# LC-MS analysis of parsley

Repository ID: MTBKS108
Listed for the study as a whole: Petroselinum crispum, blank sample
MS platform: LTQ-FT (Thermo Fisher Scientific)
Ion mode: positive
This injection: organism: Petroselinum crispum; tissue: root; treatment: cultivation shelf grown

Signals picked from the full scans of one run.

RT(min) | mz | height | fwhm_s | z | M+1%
12.91 | 381.0733 | 4.5e4 | 10 | - | -
12.91 | 1125.8713 | 4.1e4 | 28 | - | -
12.91 | 394.9095 | 4.0e4 | 12 | - | -
12.91 | 562.0730 | 4.0e4 | 33 | - | -
12.91 | 1189.9099 | 3.8e4 | 18 | 2 | 147
12.91 | 502.5983 | 3.6e4 | 10 | - | -
12.91 | 1105.7108 | 3.4e4 | 12 | - | -
12.91 | 1348.9158 | 3.3e4 | 20 | - | -
12.91 | 365.1051 | 3.2e4 | 10 | - | -
12.91 | 615.7915 | 3.1e4 | 38 | - | -
12.91 | 841.1270 | 3.0e4 | 38 | - | -
12.91 | 363.0684 | 2.9e4 | 10 | - | -
12.91 | 1360.9683 | 2.8e4 | 22 | - | -
12.94 | 394.9141 | 4.8e4 | 16 | - | -
12.94 | 307.1022 | 3.3e4 | 16 | - | -
12.97 | 811.2715 | 1.1e5 | 16 | 1 | 37
12.97 | 1189.4055 | 9.5e4 | 26 | - | -
12.97 | 614.3181 | 8.9e4 | 14 | - | -
12.97 | 552.8866 | 8.3e4 | 14 | - | -
12.97 | 361.1337 | 5.6e4 | 26 | 1 | 17
12.97 | 394.9250 | 4.2e4 | 40 | - | -
12.97 | 360.1432 | 3.5e4 | 8 | - | -
12.97 | 560.7594 | 3.4e4 | 35 | - | -
12.97 | 1029.3610 | 3.2e4 | 24 | - | -
12.97 | 368.5982 | 3.0e4 | 18 | - | -
13.00 | 552.9012 | 6.7e4 | 20 | - | -
13.00 | 381.0734 | 3.5e4 | 22 | - | -
13.00 | 425.3044 | 3.2e4 | 14 | - | -
13.04 | 504.1920 | 9.7e4 | 22 | - | -
13.04 | 342.1393 | 9.2e4 | 22 | 1 | 16
13.04 | 614.3354 | 8.0e4 | 14 | - | -
13.04 | 691.1249 | 6.8e4 | 16 | - | -
13.04 | 506.1792 | 5.3e4 | 22 | - | -
13.04 | 687.1739 | 4.1e4 | 22 | 1 | 33
13.04 | 363.0685 | 3.5e4 | 16 | - | -
13.04 | 365.1051 | 3.1e4 | 16 | - | -
13.04 | 325.1065 | 2.9e4 | 10 | - | -
13.07 | 552.8925 | 9.0e4 | 10 | - | -
13.07 | 691.1081 | 8.5e4 | 12 | - | -
13.07 | 525.1213 | 6.2e4 | 24 | 1 | 21
13.07 | 502.6301 | 5.9e4 | 22 | - | -
13.07 | 666.2449 | 5.8e4 | 20 | 1 | 25
13.07 | 800.3029 | 4.0e4 | 10 | - | -
13.07 | 1008.3602 | 3.6e4 | 26 | - | -
13.07 | 1199.9176 | 3.2e4 | 26 | - | -
13.07 | 460.7459 | 3.0e4 | 8 | - | -
13.10 | 490.1764 | 1.3e5 | 20 | 1 | 20
13.10 | 686.2429 | 9.5e4 | 30 | 1 | 22
13.10 | 846.3089 | 5.0e4 | 18 | - | -
13.10 | 867.2379 | 3.6e4 | 20 | - | -
13.10 | 1288.9488 | 3.2e4 | 26 | - | -
13.14 | 684.2557 | 1.2e5 | 29 | 1 | 28
13.14 | 705.1848 | 9.4e4 | 18 | 1 | 36
13.14 | 552.8813 | 6.8e4 | 20 | - | -
13.14 | 1188.4234 | 3.6e4 | 29 | - | -
13.14 | 425.2979 | 2.9e4 | 14 | - | -
13.17 | 691.0829 | 6.2e4 | 18 | - | -
13.17 | 1408.4312 | 3.8e4 | 28 | 1 | 56
13.17 | 883.2576 | 3.5e4 | 28 | 2 | 60
13.17 | 832.2928 | 2.9e4 | 32 | - | -
13.21 | 614.2847 | 7.2e4 | 12 | - | -
13.21 | 691.0690 | 6.4e4 | 8 | - | -
13.21 | 547.2342 | 6.1e4 | 12 | - | -
13.21 | 502.6028 | 4.4e4 | 10 | - | -
13.24 | 1047.3021 | 4.9e4 | 22 | 1 | 36
13.24 | 1046.3892 | 4.6e4 | 34 | - | -
13.27 | 1227.3652 | 7.5e4 | 16 | 1 | 42
13.27 | 1026.3718 | 7.4e4 | 24 | - | -
13.27 | 885.2481 | 6.5e4 | 22 | 1 | 40
13.27 | 552.8724 | 6.5e4 | 16 | - | -
13.27 | 1407.4285 | 6.1e4 | 28 | - | -
13.27 | 502.6153 | 3.8e4 | 34 | - | -
13.27 | 789.8093 | 3.7e4 | 14 | - | -
13.27 | 541.1411 | 3.5e4 | 30 | - | -
13.30 | 1206.4345 | 1.2e5 | 18 | 1 | 52
13.30 | 651.2451 | 7.2e4 | 16 | 1 | 33
13.30 | 490.1958 | 4.1e4 | 34 | - | -
13.33 | 607.1715 | 3.1e4 | 16 | - | -
13.36 | 614.3189 | 6.0e4 | 10 | - | -
13.36 | 552.8885 | 5.4e4 | 14 | - | -
13.36 | 712.1992 | 3.2e4 | 26 | 2 | 75
13.36 | 831.3089 | 3.1e4 | 32 | - | -
13.40 | 707.2216 | 3.7e4 | 38 | 1 | 29
13.43 | 1386.4986 | 1.0e5 | 36 | 1 | 55
13.43 | 263.0160 | 4.3e4 | 12 | - | -
13.43 | 834.3093 | 3.1e4 | 10 | - | -
13.47 | 738.1508 | 3.1e4 | 26 | 1 | 41
13.50 | 783.2166 | 7.6e4 | 36 | - | -
13.60 | 272.0876 | 4.2e4 | 10 | - | -
13.64 | 263.0163 | 1.2e5 | 18 | 1 | 8
13.64 | 487.0693 | 5.2e4 | 14 | - | -
13.64 | 242.0870 | 3.9e4 | 22 | - | -
13.67 | 305.1705 | 3.8e4 | 8 | - | -
13.70 | 580.1538 | 1.1e5 | 10 | 1 | 21
13.70 | 922.2703 | 2.8e4 | 12 | 1 | 37
13.77 | 570.2236 | 2.9e4 | 9 | - | -
13.80 | 256.0812 | 1.2e5 | 11 | 1 | 11
13.80 | 885.2472 | 1.1e5 | 9 | 1 | 34
13.80 | 651.2451 | 8.5e4 | 7 | - | -
13.80 | 325.1127 | 7.0e4 | 7 | - | -
13.80 | 249.0369 | 5.6e4 | 7 | - | -
13.80 | 614.3185 | 5.4e4 | 38 | - | -
13.80 | 591.1529 | 5.3e4 | 9 | - | -
13.80 | 459.1108 | 4.8e4 | 7 | - | -
13.80 | 552.8869 | 4.8e4 | 23 | - | -
13.80 | 193.0707 | 4.6e4 | 9 | - | -
13.80 | 691.1042 | 4.2e4 | 27 | - | -
13.80 | 1206.4337 | 3.9e4 | 9 | 1 | 47
13.80 | 475.0742 | 3.9e4 | 7 | - | -
13.80 | 742.2064 | 3.1e4 | 9 | - | -
13.80 | 787.2291 | 2.9e4 | 11 | - | -
13.80 | 789.8272 | 2.9e4 | 27 | - | -
13.83 | 1026.3715 | 8.3e4 | 9 | 1 | 57
13.83 | 1047.3026 | 5.1e4 | 5 | - | -
13.83 | 193.0699 | 4.3e4 | 9 | - | -
13.83 | 732.2767 | 4.3e4 | 7 | - | -
13.83 | 753.2058 | 4.2e4 | 7 | - | -
13.86 | 624.2342 | 6.7e4 | 9 | - | -
13.86 | 645.1635 | 3.7e4 | 9 | - | -
13.89 | 622.2549 | 1.2e5 | 7 | - | -
13.89 | 662.2134 | 1.1e5 | 7 | - | -
13.89 | 607.2076 | 9.8e4 | 9 | - | -
13.89 | 659.1426 | 9.7e4 | 7 | - | -
13.89 | 812.2600 | 9.6e4 | 7 | - | -
13.89 | 465.2076 | 7.3e4 | 5 | - | -
13.89 | 328.1599 | 5.6e4 | 8 | - | -
13.89 | 683.1429 | 5.1e4 | 5 | - | -
13.89 | 921.4440 | 5.1e4 | 12 | - | -
13.89 | 460.7307 | 4.4e4 | 12 | - | -
13.89 | 1353.9979 | 4.3e4 | 15 | - | -
13.89 | 305.1701 | 4.1e4 | 5 | - | -
13.89 | 1348.9162 | 3.9e4 | 14 | - | -
13.89 | 1343.8792 | 3.7e4 | 23 | - | -
13.89 | 750.2654 | 3.2e4 | 10 | - | -
13.89 | 461.2056 | 3.1e4 | 17 | - | -
13.89 | 645.1867 | 3.0e4 | 8 | - | -
13.89 | 472.2018 | 2.9e4 | 14 | - | -
13.91 | 562.9526 | 1.3e5 | 12 | - | -
13.91 | 456.1708 | 1.2e5 | 7 | - | -
13.91 | 392.1661 | 1.1e5 | 7 | - | -
13.91 | 959.6773 | 1.0e5 | 12 | - | -
13.91 | 440.1758 | 1.0e5 | 5 | - | -
13.91 | 1120.6101 | 1.0e5 | 12 | - | -
13.91 | 673.2212 | 9.9e4 | 14 | - | -
13.91 | 967.4211 | 9.8e4 | 12 | - | -
13.91 | 843.0971 | 9.3e4 | 12 | - | -
13.91 | 650.2068 | 9.2e4 | 14 | - | -
13.91 | 561.1959 | 9.2e4 | 12 | - | -
13.91 | 614.7407 | 8.9e4 | 12 | - | -
13.91 | 502.6093 | 8.7e4 | 14 | - | -
13.91 | 1127.6368 | 8.5e4 | 12 | - | -
13.91 | 519.2121 | 8.5e4 | 12 | 2 | 38
13.91 | 789.8103 | 8.4e4 | 12 | - | -
13.91 | 747.0884 | 8.4e4 | 12 | - | -
13.91 | 560.3217 | 8.3e4 | 12 | - | -
13.91 | 1124.1129 | 8.1e4 | 14 | - | -
13.91 | 675.7508 | 7.9e4 | 12 | - | -
13.91 | 952.2711 | 7.6e4 | 5 | - | -
13.91 | 464.1758 | 7.3e4 | 7 | - | -
13.91 | 736.2069 | 7.3e4 | 7 | - | -
13.91 | 563.8350 | 7.3e4 | 12 | - | -
13.91 | 612.6466 | 7.0e4 | 12 | - | -
13.91 | 342.1393 | 7.0e4 | 8 | - | -
13.91 | 677.0229 | 7.0e4 | 12 | - | -
13.91 | 525.1673 | 6.9e4 | 7 | - | -
13.91 | 394.9095 | 6.9e4 | 10 | - | -
13.91 | 1125.8716 | 6.6e4 | 12 | - | -
13.91 | 520.7155 | 6.6e4 | 12 | - | -
13.91 | 1122.3590 | 6.5e4 | 14 | - | -
13.91 | 394.9144 | 6.5e4 | 12 | - | -
13.91 | 562.0730 | 6.0e4 | 12 | - | -
13.91 | 518.4637 | 5.6e4 | 12 | 2 | 62
13.91 | 674.4838 | 5.5e4 | 8 | - | -
13.91 | 481.1344 | 5.4e4 | 12 | - | -
13.91 | 307.0827 | 5.4e4 | 10 | - | -
13.91 | 520.4643 | 5.3e4 | 12 | 2 | 45
13.91 | 646.1756 | 5.3e4 | 10 | - | -
13.91 | 481.7787 | 5.3e4 | 12 | - | -
13.91 | 482.1018 | 5.0e4 | 10 | - | -
13.91 | 613.6919 | 5.0e4 | 12 | - | -
13.91 | 425.2870 | 4.9e4 | 7 | - | -
13.91 | 560.7586 | 4.9e4 | 14 | - | -
13.91 | 516.9734 | 4.9e4 | 12 | 2 | 64
13.91 | 966.1214 | 4.8e4 | 10 | - | -
13.91 | 846.0722 | 4.8e4 | 12 | - | -
13.91 | 847.0682 | 4.7e4 | 14 | - | -
13.91 | 518.8377 | 4.7e4 | 12 | 2 | 49
13.91 | 519.5872 | 4.6e4 | 12 | 2 | 41
13.91 | 592.2443 | 4.6e4 | 7 | - | -
13.91 | 400.1809 | 4.5e4 | 7 | - | -
13.91 | 520.3387 | 4.5e4 | 12 | - | -
13.91 | 615.7932 | 4.4e4 | 12 | - | -
13.91 | 394.9045 | 4.3e4 | 12 | - | -
13.91 | 517.9662 | 4.2e4 | 12 | - | -
13.91 | 518.0904 | 4.1e4 | 10 | 2 | 65
13.91 | 479.8506 | 4.1e4 | 8 | - | -
13.91 | 839.1636 | 4.0e4 | 14 | - | -
13.91 | 841.1255 | 3.9e4 | 14 | - | -
13.91 | 518.3391 | 3.9e4 | 12 | - | -
13.91 | 301.0429 | 3.8e4 | 10 | - | -
13.91 | 519.9626 | 3.8e4 | 12 | - | -
13.91 | 450.5057 | 3.7e4 | 14 | - | -
13.91 | 368.5822 | 3.7e4 | 12 | - | -
13.91 | 517.3452 | 3.7e4 | 12 | 2 | 48
13.91 | 446.1507 | 3.6e4 | 12 | - | -
13.91 | 750.9884 | 3.5e4 | 10 | - | -
13.91 | 502.6029 | 3.5e4 | 10 | - | -
13.91 | 960.9586 | 3.4e4 | 14 | - | -
13.91 | 563.1227 | 3.3e4 | 5 | - | -
13.91 | 1118.8675 | 3.3e4 | 10 | - | -
13.91 | 516.7258 | 3.3e4 | 8 | - | -
13.91 | 671.9635 | 3.1e4 | 12 | - | -
13.91 | 561.6340 | 3.0e4 | 12 | - | -
13.91 | 957.1240 | 3.0e4 | 12 | - | -
13.91 | 483.7226 | 3.0e4 | 14 | - | -
13.91 | 564.7203 | 2.9e4 | 10 | - | -
13.91 | 368.5781 | 2.9e4 | 10 | - | -
13.91 | 609.5313 | 2.9e4 | 10 | - | -
13.91 | 845.0779 | 2.8e4 | 16 | - | -
13.94 | 552.8787 | 1.3e5 | 7 | - | -
13.94 | 546.2024 | 1.2e5 | 7 | - | -
13.94 | 502.2024 | 9.5e4 | 7 | 1 | 27
13.94 | 750.2050 | 9.1e4 | 12 | - | -
13.94 | 502.6150 | 8.9e4 | 8 | - | -
13.94 | 647.2137 | 7.7e4 | 7 | 1 | 20
13.94 | 748.6434 | 7.4e4 | 10 | - | -
13.94 | 338.1443 | 7.0e4 | 7 | - | -
13.94 | 1382.1317 | 6.8e4 | 14 | - | -
13.94 | 508.1707 | 5.9e4 | 8 | - | -
13.94 | 1105.7192 | 5.9e4 | 19 | - | -
13.94 | 886.3361 | 5.0e4 | 7 | - | -
13.94 | 425.2928 | 4.9e4 | 10 | - | -
13.94 | 483.0729 | 4.7e4 | 12 | - | -
13.94 | 460.7348 | 4.6e4 | 12 | - | -
13.94 | 480.4916 | 4.6e4 | 12 | - | -
13.94 | 368.5886 | 4.1e4 | 12 | - | -
13.94 | 751.7728 | 3.8e4 | 14 | - | -
13.94 | 610.5664 | 3.5e4 | 12 | - | -
13.94 | 502.6277 | 3.1e4 | 19 | - | -
13.94 | 664.2377 | 3.0e4 | 10 | - | -
13.94 | 963.5334 | 3.0e4 | 10 | - | -
13.94 | 1129.4068 | 2.9e4 | 14 | - | -
13.94 | 837.2100 | 2.9e4 | 10 | - | -
13.97 | 614.2926 | 1.1e5 | 12 | - | -
13.97 | 488.2334 | 6.6e4 | 16 | - | -
13.97 | 552.8551 | 4.9e4 | 12 | - | -
13.97 | 628.1763 | 4.6e4 | 7 | - | -
13.97 | 723.2194 | 4.5e4 | 7 | - | -
13.97 | 499.1458 | 4.0e4 | 8 | - | -
13.97 | 844.3299 | 3.5e4 | 7 | - | -
13.97 | 678.2386 | 3.3e4 | 14 | - | -
13.97 | 502.5986 | 3.1e4 | 12 | - | -
13.97 | 390.1389 | 3.0e4 | 9 | - | -
13.97 | 460.7244 | 2.9e4 | 16 | - | -
14.00 | 321.0927 | 1.1e5 | 11 | - | -
14.00 | 614.3281 | 7.5e4 | 9 | - | -
14.00 | 385.1339 | 5.5e4 | 10 | - | -
14.00 | 552.9000 | 5.3e4 | 10 | - | -
14.00 | 438.1714 | 3.7e4 | 7 | - | -
14.00 | 1382.1791 | 3.7e4 | 16 | - | -
14.00 | 635.1955 | 3.6e4 | 7 | - | -
14.00 | 502.6353 | 3.4e4 | 8 | - | -
14.00 | 531.2027 | 3.2e4 | 14 | - | -
14.03 | 744.2759 | 6.6e4 | 13 | 1 | 31
14.03 | 765.2059 | 4.2e4 | 11 | 1 | 29
14.03 | 772.3066 | 2.9e4 | 9 | - | -
14.06 | 229.1545 | 3.1e4 | 13 | - | -
14.09 | 627.1162 | 4.1e4 | 15 | 1 | 21
14.12 | 322.1130 | 6.4e4 | 16 | 1 | 16
14.12 | 388.1810 | 5.0e4 | 20 | 1 | 18
14.12 | 409.1103 | 3.7e4 | 13 | - | -
14.12 | 606.1871 | 2.9e4 | 15 | 1 | 21
14.18 | 613.1371 | 3.1e4 | 15 | 1 | 26
14.21 | 242.9900 | 3.9e4 | 19 | - | -
14.21 | 237.0604 | 3.8e4 | 15 | - | -
14.21 | 222.0601 | 3.6e4 | 21 | - | -
14.21 | 552.8902 | 3.3e4 | 17 | - | -
14.24 | 222.0607 | 4.5e4 | 13 | - | -
14.24 | 592.2075 | 3.9e4 | 17 | 1 | 32
14.27 | 242.9895 | 3.4e4 | 6 | - | -
14.34 | 201.0029 | 3.8e4 | 14 | - | -
14.47 | 702.2652 | 5.9e4 | 43 | 1 | 30
14.51 | 723.1950 | 3.8e4 | 37 | 1 | 28
14.67 | 573.1057 | 7.6e4 | 20 | 1 | 20
14.70 | 614.3072 | 3.4e4 | 20 | - | -
14.74 | 552.1765 | 9.4e4 | 49 | - | -
14.74 | 210.0601 | 6.4e4 | 12 | - | -
14.74 | 342.0851 | 6.1e4 | 16 | 1 | 8
14.74 | 589.0694 | 4.1e4 | 65 | 1 | 18
14.77 | 230.9896 | 9.1e4 | 34 | 1 | 5
14.77 | 230.9890 | 5.9e4 | 18 | 1 | 8
14.81 | 615.0348 | 3.4e4 | 36 | - | -
14.88 | 599.0570 | 5.4e4 | 32 | 1 | 23
14.91 | 423.0167 | 1.2e5 | 34 | 1 | 13
14.91 | 438.9801 | 9.1e4 | 39 | 1 | 11
14.91 | 601.0458 | 3.3e4 | 36 | - | -
14.98 | 402.0875 | 1.0e5 | 26 | 1 | 16
14.98 | 631.0069 | 6.8e4 | 32 | 1 | 23
14.98 | 437.9723 | 6.4e4 | 45 | - | -
14.98 | 552.8654 | 3.6e4 | 29 | - | -
14.98 | 786.1410 | 3.2e4 | 25 | 1 | 42
15.05 | 230.9901 | 1.1e5 | 28 | - | -
15.05 | 614.2958 | 4.2e4 | 34 | - | -
15.08 | 210.0607 | 1.3e5 | 18 | 1 | 7
15.08 | 409.0190 | 7.3e4 | 49 | 1 | 15
15.12 | 691.0806 | 3.6e4 | 40 | - | -
15.12 | 614.3073 | 3.5e4 | 22 | - | -
15.15 | 647.0746 | 1.1e5 | 47 | 1 | 23
15.21 | 615.1249 | 3.5e4 | 51 | 1 | 28
15.24 | 418.1551 | 3.3e4 | 49 | 1 | 16
15.28 | 455.0479 | 3.5e4 | 41 | - | -
15.28 | 855.1689 | 2.8e4 | 28 | 1 | 32
15.28 | 614.2809 | 2.8e4 | 28 | - | -
15.31 | 617.1135 | 4.5e4 | 34 | 1 | 21
16.83 | 360.1496 | 8.0e4 | 47 | - | -
16.90 | 259.0921 | 3.5e4 | 17 | - | -
17.29 | 614.3218 | 2.8e4 | 34 | - | -
17.37 | 259.0922 | 7.3e4 | 28 | 1 | 11
17.58 | 700.2860 | 3.8e4 | 203 | 1 | 33
17.68 | 471.1897 | 3.1e4 | 78 | - | -
17.75 | 614.3025 | 3.0e4 | 8 | - | -
17.96 | 359.1738 | 3.0e4 | 148 | - | -
18.06 | 524.1968 | 8.8e4 | 90 | - | -
18.06 | 614.3178 | 2.9e4 | 13 | - | -
18.13 | 699.3103 | 4.2e4 | 105 | - | -
18.20 | 522.2061 | 5.0e4 | 67 | 1 | 27
18.24 | 862.3538 | 4.3e4 | 58 | 1 | 51
18.38 | 379.0997 | 7.2e4 | 166 | 1 | 15
18.38 | 487.2129 | 4.9e4 | 196 | 1 | 24
18.41 | 719.2366 | 7.5e4 | 138 | - | -
19.15 | 470.2228 | 5.4e4 | 52 | - | -
19.70 | 522.2023 | 3.3e4 | 20 | 1 | 18
20.28 | 624.2339 | 2.9e4 | 8 | - | -
20.31 | 263.0872 | 1.3e5 | 8 | - | -
20.31 | 648.2274 | 1.2e5 | 8 | 1 | 22
20.31 | 638.2130 | 8.0e4 | 8 | 1 | 27
20.31 | 621.1868 | 6.4e4 | 8 | - | -
20.31 | 614.3264 | 4.6e4 | 13 | - | -
20.31 | 552.8953 | 3.9e4 | 15 | - | -
20.34 | 342.0850 | 9.7e4 | 7 | - | -
20.34 | 614.3333 | 5.7e4 | 10 | - | -
20.34 | 552.9027 | 4.8e4 | 11 | - | -
20.34 | 691.1176 | 4.5e4 | 11 | - | -
20.34 | 964.8245 | 4.2e4 | 15 | - | -
20.34 | 517.7185 | 4.2e4 | 17 | - | -
20.34 | 962.2461 | 4.0e4 | 17 | - | -
20.34 | 562.9517 | 3.9e4 | 15 | - | -
20.34 | 843.0970 | 3.3e4 | 17 | - | -
20.34 | 1120.6145 | 3.2e4 | 13 | - | -
20.34 | 959.6814 | 3.2e4 | 15 | - | -
20.34 | 614.7390 | 3.1e4 | 15 | - | -
20.34 | 750.2043 | 3.0e4 | 15 | - | -
20.34 | 673.2224 | 3.0e4 | 15 | - | -
20.34 | 967.4169 | 2.9e4 | 15 | - | -
20.34 | 193.0335 | 2.8e4 | 9 | - | -
20.37 | 210.0607 | 6.6e4 | 9 | - | -
20.37 | 631.0067 | 5.9e4 | 9 | 1 | 23
20.37 | 437.9723 | 5.8e4 | 15 | - | -
20.37 | 402.0874 | 5.7e4 | 9 | - | -
20.37 | 321.0925 | 5.3e4 | 7 | - | -
20.37 | 438.9800 | 5.0e4 | 11 | - | -
20.37 | 409.0189 | 4.6e4 | 12 | 1 | 15
20.37 | 193.0332 | 3.2e4 | 7 | - | -
20.40 | 324.1287 | 9.1e4 | 11 | - | -
20.40 | 210.0599 | 5.0e4 | 9 | - | -
20.40 | 562.1972 | 3.3e4 | 16 | 1 | 23
20.43 | 778.1086 | 4.1e4 | 20 | 1 | 56
20.43 | 552.8858 | 2.9e4 | 26 | - | -
20.46 | 332.1336 | 1.3e5 | 12 | 1 | 12
20.46 | 571.1265 | 4.8e4 | 20 | 1 | 16
20.46 | 749.1550 | 2.9e4 | 14 | 1 | 33
20.89 | 613.1589 | 4.4e4 | 15 | 1 | 26
20.89 | 307.0830 | 4.4e4 | 15 | 2 | 20
21.24 | 786.2867 | 8.6e4 | 14 | 1 | 34
21.24 | 516.2283 | 3.5e4 | 19 | 1 | 25
21.24 | 423.0897 | 3.2e4 | 21 | 1 | 20
21.28 | 339.0919 | 3.9e4 | 21 | 1 | 8
21.28 | 763.2265 | 3.0e4 | 25 | 1 | 35
21.31 | 259.0921 | 6.9e4 | 10 | 1 | 12
21.34 | 614.3141 | 3.2e4 | 33 | - | -
21.38 | 614.3253 | 3.1e4 | 14 | - | -
21.41 | 259.0923 | 6.2e4 | 8 | - | -
21.52 | 700.2866 | 3.5e4 | 148 | - | -
21.52 | 614.3371 | 3.5e4 | 10 | - | -
21.52 | 552.9038 | 3.2e4 | 17 | - | -
21.55 | 379.0998 | 7.1e4 | 161 | - | -
21.76 | 487.2130 | 4.4e4 | 157 | - | -
21.90 | 386.2018 | 6.4e4 | 157 | 1 | 17
22.62 | 719.2368 | 6.1e4 | 115 | - | -
22.62 | 703.2626 | 4.8e4 | 113 | 1 | 31
23.51 | 464.1757 | 6.4e4 | 11 | 1 | 18
23.58 | 474.2177 | 3.3e4 | 23 | - | -
23.79 | 502.2488 | 7.3e4 | 13 | 1 | 20
23.83 | 388.1809 | 7.3e4 | 13 | 1 | 15
23.99 | 182.0803 | 5.6e4 | 10 | 1 | 13
23.99 | 524.1966 | 5.5e4 | 18 | 1 | 30
24.03 | 182.0807 | 6.2e4 | 14 | 1 | 9
24.03 | 660.2122 | 4.0e4 | 20 | 1 | 30
24.09 | 182.0811 | 6.7e4 | 12 | 1 | 3
24.53 | 610.2335 | 3.0e4 | 21 | 1 | 25
